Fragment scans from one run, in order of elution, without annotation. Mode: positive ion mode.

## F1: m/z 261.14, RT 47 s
mz,intensity
86.0969,100
148.0603,30
131.0813,4
243.1355,3
215.1385,3
84.0814,3
130.0500,2
149.0233,2
130.0863,2
238.0592,2

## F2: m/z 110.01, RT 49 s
mz,intensity
105.0036,100
100.0247,60
87.0045,50
86.9932,37
82.0143,11
96.0098,8
77.9992,3
90.9481,2
110.0090,1

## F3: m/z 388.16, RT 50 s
mz,intensity
388.1599,100
226.1071,38
370.1499,12
352.1389,7
126.0548,4
334.1273,2
304.1168,2
101.0601,1
84.0811,1
370.1052,1

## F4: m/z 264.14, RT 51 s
mz,intensity
246.1334,100
200.1280,40
228.1228,39
218.1387,22
264.1434,11
182.1173,5
132.1019,5
86.0970,5
131.0576,4
210.1125,3

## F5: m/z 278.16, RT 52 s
mz,intensity
260.1490,100
214.1436,37
242.1384,37
232.1540,19
260.0771,8
86.0969,5
278.1563,5
196.1334,4
145.0733,4
232.0824,4

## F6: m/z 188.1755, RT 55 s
mz,intensity
100.0761,100
188.1756,92
171.1490,79
142.1226,39
117.1025,27
114.0918,5
142.0863,5
84.0812,5
84.0450,5
170.0805,5

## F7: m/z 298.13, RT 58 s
mz,intensity
280.1176,100
262.1071,46
234.1122,34
253.1279,28
298.1293,21
252.1232,14
166.0861,10
120.0808,10
152.0569,10
216.1024,9

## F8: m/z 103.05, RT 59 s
mz,intensity
86.0969,100
95.0496,28
84.9601,3
77.0392,2

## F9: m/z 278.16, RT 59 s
mz,intensity
260.1490,100
242.1384,34
214.1436,29
232.1542,13
145.0730,5
278.1604,4
86.0969,4
196.1334,3
156.1015,3
132.1021,3

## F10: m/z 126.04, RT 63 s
mz,intensity
84.9602,100
102.9706,19
126.0439,18
113.0362,13
120.9809,7
104.0310,7
91.0233,6
102.9484,4
117.0386,4
119.0016,3

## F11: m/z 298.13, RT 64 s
mz,intensity
280.1175,100
262.1070,48
234.1122,35
253.1280,23
252.1228,12
298.1289,12
120.0809,8
216.1017,7
166.0860,6
103.0391,5

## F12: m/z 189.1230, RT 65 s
mz,intensity
143.1178,100
132.1019,76
86.0969,73
75.0559,11
189.1232,9
126.0914,5
171.1123,3
172.1526,3
84.0814,2
118.0867,2

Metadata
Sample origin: Homo sapiens
Instrument: Q Exactive
Material: feces
Method: Q Exactive
Project: AMG SeedGrant
